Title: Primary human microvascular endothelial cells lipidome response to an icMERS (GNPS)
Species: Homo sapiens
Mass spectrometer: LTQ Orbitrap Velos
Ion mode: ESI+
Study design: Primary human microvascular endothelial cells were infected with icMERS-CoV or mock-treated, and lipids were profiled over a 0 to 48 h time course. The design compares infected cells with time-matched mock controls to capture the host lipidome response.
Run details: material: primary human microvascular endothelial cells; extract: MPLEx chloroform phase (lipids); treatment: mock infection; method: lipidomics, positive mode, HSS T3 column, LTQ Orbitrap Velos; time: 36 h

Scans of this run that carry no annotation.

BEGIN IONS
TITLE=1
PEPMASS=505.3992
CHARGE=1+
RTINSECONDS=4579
123.128 106
137.165 100
139.160 83
167.088 46
193.210 50
203.183 55
211.247 46
223.058 42
227.117 53
248.216 75
263.266 146
265.128 44
283.256 59
289.240 61
307.251 52
333.305 43
360.234 45
364.386 116
387.407 71
390.413 103
393.388 142
403.286 79
405.389 58
407.380 65
408.653 41
418.070 75
421.509 98
431.764 40
445.316 54
447.376 116
478.468 97
485.443 43
487.423 999
488.462 91
489.416 60
497.196 392
END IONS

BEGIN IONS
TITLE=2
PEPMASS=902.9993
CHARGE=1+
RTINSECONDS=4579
97.101 8
184.074 20
296.331 38
338.381 10
352.395 73
356.389 13
576.645 35
590.660 407
591.664 75
594.654 39
595.663 9
618.691 17
632.706 18
646.723 205
647.727 37
650.719 21
884.989 193
885.993 69
903.000 999
END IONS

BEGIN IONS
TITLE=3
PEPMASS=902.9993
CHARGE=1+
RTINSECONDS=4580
590.765 143
591.757 62
603.649 160
646.772 72
647.899 45
884.542 51
885.188 323
886.078 999
END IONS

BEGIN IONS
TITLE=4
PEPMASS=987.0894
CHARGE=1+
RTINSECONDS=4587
236.960 32
253.298 19
314.199 22
323.663 17
356.392 56
363.422 19
370.400 64
399.428 19
608.635 19
631.651 23
646.849 22
650.849 30
659.665 119
660.723 35
661.816 28
663.852 31
687.889 58
688.863 27
715.837 22
832.734 22
871.889 17
889.042 19
899.039 22
917.044 26
926.982 22
929.267 52
941.335 40
945.185 38
949.230 18
951.052 41
952.173 23
955.383 49
959.401 33
969.185 492
970.190 781
987.092 999
END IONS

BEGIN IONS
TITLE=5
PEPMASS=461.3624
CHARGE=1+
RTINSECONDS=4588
97.112 69
99.098 500
141.141 960
149.083 179
155.106 760
167.162 40
289.182 869
303.132 999
303.739 24
307.169 425
321.220 420
403.352 30
443.473 108
444.505 61
452.030 29
END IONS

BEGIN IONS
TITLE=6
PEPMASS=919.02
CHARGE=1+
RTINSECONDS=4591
338.398 46
342.256 34
356.438 59
534.660 31
536.613 28
548.804 33
562.772 115
590.708 84
591.507 74
604.819 52
605.625 38
606.665 48
618.651 28
619.668 69
620.736 31
633.061 29
633.674 26
638.773 46
662.822 78
680.833 160
718.792 34
733.723 31
764.893 49
799.503 29
832.021 30
845.117 47
846.996 35
858.045 34
859.128 132
860.427 36
873.091 73
873.959 48
883.997 62
900.002 175
900.999 390
902.090 999
END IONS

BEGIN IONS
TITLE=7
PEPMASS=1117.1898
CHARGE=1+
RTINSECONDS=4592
401.479 73
457.530 54
513.601 70
653.660 56
755.846 74
863.304 85
864.290 89
877.145 76
885.055 60
906.156 72
906.950 62
964.204 118
1003.236 107
1010.165 180
1011.910 81
1029.122 190
1032.407 61
1034.354 229
1046.141 107
1047.460 112
1048.441 80
1050.067 181
1052.191 357
1053.108 99
1054.289 360
1060.347 123
1061.117 97
1061.969 70
1064.171 285
1066.563 97
1068.141 174
1081.514 213
1082.291 388
1098.247 131
1099.206 999
1100.237 279
END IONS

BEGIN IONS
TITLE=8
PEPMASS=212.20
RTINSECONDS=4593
57.998 407
73.086 43
97.866 122
108.118 47
123.146 190
124.146 103
137.105 75
140.161 192
141.165 999
150.183 99
152.183 568
153.201 128
166.179 552
169.149 60
170.164 156
171.143 128
177.168 24
178.232 111
180.088 222
194.121 580
195.178 448
END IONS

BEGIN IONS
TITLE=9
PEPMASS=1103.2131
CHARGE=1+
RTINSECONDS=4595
1048.138 46
1050.309 24
1067.154 133
1068.239 93
1084.666 79
1085.288 999
1086.265 63
END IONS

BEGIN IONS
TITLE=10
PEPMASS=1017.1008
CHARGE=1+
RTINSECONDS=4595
145.101 24
158.073 32
173.096 326
177.092 26
187.112 23
201.128 999
219.139 75
243.175 46
END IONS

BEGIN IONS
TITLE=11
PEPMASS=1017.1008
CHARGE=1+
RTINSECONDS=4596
243.253 30
300.291 29
955.168 28
983.039 26
1000.104 132
1001.148 999
END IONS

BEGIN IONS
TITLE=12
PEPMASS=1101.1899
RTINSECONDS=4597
421.335 32
577.494 37
605.698 31
611.030 22
675.925 35
687.796 95
689.810 56
694.752 21
715.944 88
717.844 90
734.062 25
740.059 22
750.836 21
772.085 38
800.023 72
802.040 177
810.127 25
817.428 23
828.046 63
829.813 38
847.989 21
888.133 54
989.207 24
992.431 27
1011.431 25
1025.548 56
1038.361 35
1045.315 59
1046.281 54
1048.407 253
1058.079 22
1059.357 63
1066.290 974
1073.354 37
1083.381 648
1084.347 999
END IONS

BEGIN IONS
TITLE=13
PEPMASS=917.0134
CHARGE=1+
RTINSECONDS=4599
552.710 33
577.737 23
590.717 31
871.311 26
881.765 31
898.157 37
899.250 385
900.071 999
END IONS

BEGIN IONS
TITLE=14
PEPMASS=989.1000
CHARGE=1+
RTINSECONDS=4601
239.202 25
322.739 43
337.414 21
356.438 98
575.455 25
603.628 23
633.608 23
647.181 29
661.691 31
666.080 32
689.734 75
715.997 21
743.823 39
821.764 23
843.120 26
890.375 21
908.138 24
926.225 55
954.167 30
967.268 21
969.514 37
971.015 190
971.994 999
972.868 39
989.106 539
END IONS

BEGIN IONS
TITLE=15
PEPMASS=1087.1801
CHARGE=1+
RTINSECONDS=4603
994.284 20
1013.179 38
1024.213 22
1027.146 34
1034.251 238
1052.232 999
1069.428 162
1070.252 457
1087.180 177
END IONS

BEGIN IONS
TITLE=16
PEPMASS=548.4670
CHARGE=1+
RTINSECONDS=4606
211.964 147
264.269 294
397.720 168
430.348 154
490.336 999
532.238 191
END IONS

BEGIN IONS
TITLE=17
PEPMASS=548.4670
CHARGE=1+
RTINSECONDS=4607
139.174 43
158.112 30
179.181 31
196.061 26
207.184 31
252.119 52
272.111 28
282.350 83
292.272 27
295.106 41
297.234 53
313.287 36
323.303 42
326.720 28
348.424 25
361.087 33
392.372 28
407.101 38
409.062 65
437.201 44
454.440 22
460.545 34
474.337 41
475.549 133
488.524 65
490.460 510
491.500 78
502.707 43
505.472 35
513.249 70
516.536 24
518.524 29
530.533 999
531.438 356
532.493 93
539.874 66
END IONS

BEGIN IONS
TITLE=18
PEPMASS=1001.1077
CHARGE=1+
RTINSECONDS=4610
209.178 27
300.374 121
342.361 62
435.505 32
520.677 28
566.564 38
605.750 41
631.682 65
632.908 27
636.681 36
678.829 30
688.778 29
701.880 50
706.229 37
721.041 31
769.043 31
797.948 38
832.963 35
839.128 40
871.211 30
888.088 59
902.117 88
903.114 205
910.605 57
917.364 32
941.404 83
945.203 48
948.142 46
955.251 28
958.386 35
959.205 28
965.300 160
966.270 315
983.216 944
984.160 999
984.979 72
END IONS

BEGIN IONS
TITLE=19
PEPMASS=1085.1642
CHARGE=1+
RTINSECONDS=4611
1011.343 27
1031.751 29
1032.399 153
1049.422 71
1050.311 999
1067.263 124
1068.291 300
END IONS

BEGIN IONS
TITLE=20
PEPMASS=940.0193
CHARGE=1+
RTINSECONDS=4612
323.295 49
379.450 40
463.474 43
477.679 54
491.672 48
505.656 38
519.605 72
547.590 48
561.661 52
575.655 54
589.798 48
603.746 46
617.781 66
631.829 61
645.912 92
659.961 58
673.909 75
687.810 99
701.939 56
715.812 67
729.865 51
743.812 63
757.925 91
771.950 71
786.030 74
813.914 72
827.957 59
837.992 41
842.123 56
856.009 70
866.168 44
870.058 45
882.117 45
884.067 101
922.094 999
923.132 97
END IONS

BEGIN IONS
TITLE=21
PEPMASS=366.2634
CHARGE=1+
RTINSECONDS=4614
88.115 50
110.113 30
112.063 27
133.016 23
136.105 47
138.128 33
179.022 66
212.989 25
253.165 31
255.119 45
268.312 96
275.257 73
282.333 23
286.182 70
308.130 68
309.098 999
310.040 51
311.235 59
313.292 37
317.209 53
322.315 105
323.283 28
330.342 66
332.342 48
340.113 509
348.354 401
349.330 294
END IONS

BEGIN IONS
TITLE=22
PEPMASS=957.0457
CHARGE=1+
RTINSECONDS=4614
95.085 49
97.101 44
109.101 103
111.116 33
123.117 104
125.132 52
153.902 33
158.063 28
208.980 30
247.883 26
301.039 29
331.332 31
390.381 27
426.477 29
431.329 31
470.705 28
582.349 30
600.092 28
634.795 30
756.856 28
866.729 30
939.019 75
957.044 999
END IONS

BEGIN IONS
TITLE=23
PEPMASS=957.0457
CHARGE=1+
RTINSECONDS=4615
921.382 49
922.124 216
938.298 27
939.182 289
940.105 999
END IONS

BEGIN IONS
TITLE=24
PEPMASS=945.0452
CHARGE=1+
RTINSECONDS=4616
926.831 136
928.023 999
END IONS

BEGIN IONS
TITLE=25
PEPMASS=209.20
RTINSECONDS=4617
149.087 999
153.153 29
167.057 524
191.060 850
END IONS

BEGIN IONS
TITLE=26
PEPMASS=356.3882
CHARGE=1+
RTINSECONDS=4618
97.086 38
106.099 60
127.110 30
127.949 23
184.224 118
225.140 132
237.277 50
240.217 47
256.096 40
257.083 61
266.269 53
270.273 24
297.071 105
299.349 100
300.350 999
302.275 59
310.376 98
311.863 123
322.230 83
340.667 83
END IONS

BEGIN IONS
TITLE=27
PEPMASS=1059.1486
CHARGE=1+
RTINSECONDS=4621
1007.389 25
1025.204 32
1042.586 87
1043.288 999
END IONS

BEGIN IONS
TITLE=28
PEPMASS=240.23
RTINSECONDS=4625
86.114 227
86.917 39
121.013 55
141.187 376
150.098 50
152.136 299
165.090 20
169.209 400
180.229 831
181.214 999
182.091 462
183.162 225
184.021 73
194.241 799
195.176 243
206.197 354
212.252 48
222.258 845
223.283 577
233.958 26
END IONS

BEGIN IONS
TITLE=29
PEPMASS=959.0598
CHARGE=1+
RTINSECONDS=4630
646.841 551
647.846 287
941.222 852
942.180 999
END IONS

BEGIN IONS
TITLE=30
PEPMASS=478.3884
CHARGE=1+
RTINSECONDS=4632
113.104 30
168.044 136
268.053 41
274.195 58
295.217 28
296.335 38
307.211 25
309.256 73
336.342 34
338.309 35
341.221 30
366.129 40
378.439 57
391.223 33
392.265 61
394.356 72
415.399 39
416.438 56
418.467 142
419.268 125
420.312 125
421.326 39
427.273 27
429.805 26
435.263 64
436.305 48
437.012 44
440.290 40
442.402 53
443.245 67
445.334 40
446.283 39
459.349 47
460.374 999
461.396 433
469.449 102
END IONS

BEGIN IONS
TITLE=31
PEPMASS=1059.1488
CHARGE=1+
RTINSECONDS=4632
107.968 397
201.127 999
464.234 391
466.676 487
661.929 395
781.934 450
1050.022 460
END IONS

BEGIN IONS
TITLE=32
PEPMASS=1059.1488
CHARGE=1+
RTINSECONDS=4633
1006.305 24
1024.401 37
1042.236 999
END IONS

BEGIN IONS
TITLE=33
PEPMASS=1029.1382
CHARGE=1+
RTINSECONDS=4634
237.281 23
253.307 27
300.341 32
311.174 24
421.351 25
450.690 21
493.573 24
547.610 21
562.912 26
608.617 29
616.680 26
632.793 32
661.179 26
704.970 26
706.549 26
720.948 27
760.639 29
767.993 30
775.315 27
777.180 48
815.006 52
816.686 24
862.630 27
913.293 22
945.343 36
969.291 70
971.245 52
979.297 27
987.207 25
988.336 23
993.252 54
994.299 77
999.057 143
1011.282 591
1012.295 999
END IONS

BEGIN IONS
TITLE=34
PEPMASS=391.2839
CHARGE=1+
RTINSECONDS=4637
113.111 272
149.007 999
167.037 209
261.112 131
279.153 848
END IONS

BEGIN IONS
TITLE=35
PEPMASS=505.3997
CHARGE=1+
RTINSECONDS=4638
123.148 229
139.171 83
165.167 100
189.029 56
193.204 93
204.925 67
216.216 93
237.091 122
262.097 85
277.232 90
281.303 78
285.175 77
339.421 149
351.187 88
365.207 71
373.964 47
389.358 60
392.227 196
393.100 147
401.472 51
404.306 71
406.410 91
407.382 138
416.299 51
432.345 82
446.312 85
447.508 66
450.208 97
469.532 329
475.573 65
477.885 54
479.017 48
483.120 95
487.526 999
488.384 118
489.010 71
END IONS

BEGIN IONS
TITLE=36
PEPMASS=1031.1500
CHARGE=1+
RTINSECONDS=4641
300.326 60
313.357 39
324.279 34
337.189 35
358.436 34
371.418 29
379.686 29
427.305 37
576.746 32
590.707 28
594.537 75
632.420 38
689.778 70
731.398 46
749.735 36
783.688 25
867.360 32
871.862 33
877.620 31
919.194 81
925.156 42
927.288 41
931.067 29
932.946 30
933.893 54
950.173 36
959.093 33
972.283 35
984.127 36
985.206 38
987.246 29
996.381 51
1012.316 58
1013.268 421
1014.186 999
1014.968 51
END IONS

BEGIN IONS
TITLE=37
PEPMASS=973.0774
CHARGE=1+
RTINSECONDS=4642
300.351 65
308.332 38
340.153 33
477.114 43
563.826 44
570.343 33
576.696 52
617.679 30
618.531 48
622.948 59
625.671 59
633.137 53
646.908 88
660.993 101
661.814 53
663.034 37
673.992 104
706.956 38
731.873 33
744.874 47
812.746 36
819.112 35
877.727 46
885.106 45
895.276 36
898.054 54
903.097 49
909.108 43
910.972 44
913.231 44
927.219 97
938.077 119
939.290 139
945.360 45
955.180 707
956.194 999
END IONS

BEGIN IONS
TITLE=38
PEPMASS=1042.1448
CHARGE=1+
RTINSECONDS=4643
283.176 41
353.140 28
534.424 36
564.615 43
620.796 33
687.701 70
703.094 25
708.206 29
715.829 88
719.743 36
745.907 32
762.829 69
776.963 26
791.085 38
791.717 35
802.206 28
857.973 32
889.177 25
894.906 37
913.252 44
930.083 46
943.122 35
955.008 35
966.179 49
967.678 30
969.202 25
973.114 33
980.003 33
990.152 37
996.279 42
1001.065 47
1007.037 142
1008.207 579
1011.169 29
1025.127 728
1026.095 999
END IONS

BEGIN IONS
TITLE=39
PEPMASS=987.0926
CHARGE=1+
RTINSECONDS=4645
211.240 21
225.212 28
338.324 23
603.464 23
631.604 72
659.693 37
687.765 75
949.208 20
958.333 25
969.230 239
970.220 999
END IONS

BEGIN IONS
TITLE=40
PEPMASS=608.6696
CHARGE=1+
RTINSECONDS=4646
296.329 239
352.435 281
590.736 999
591.727 500
END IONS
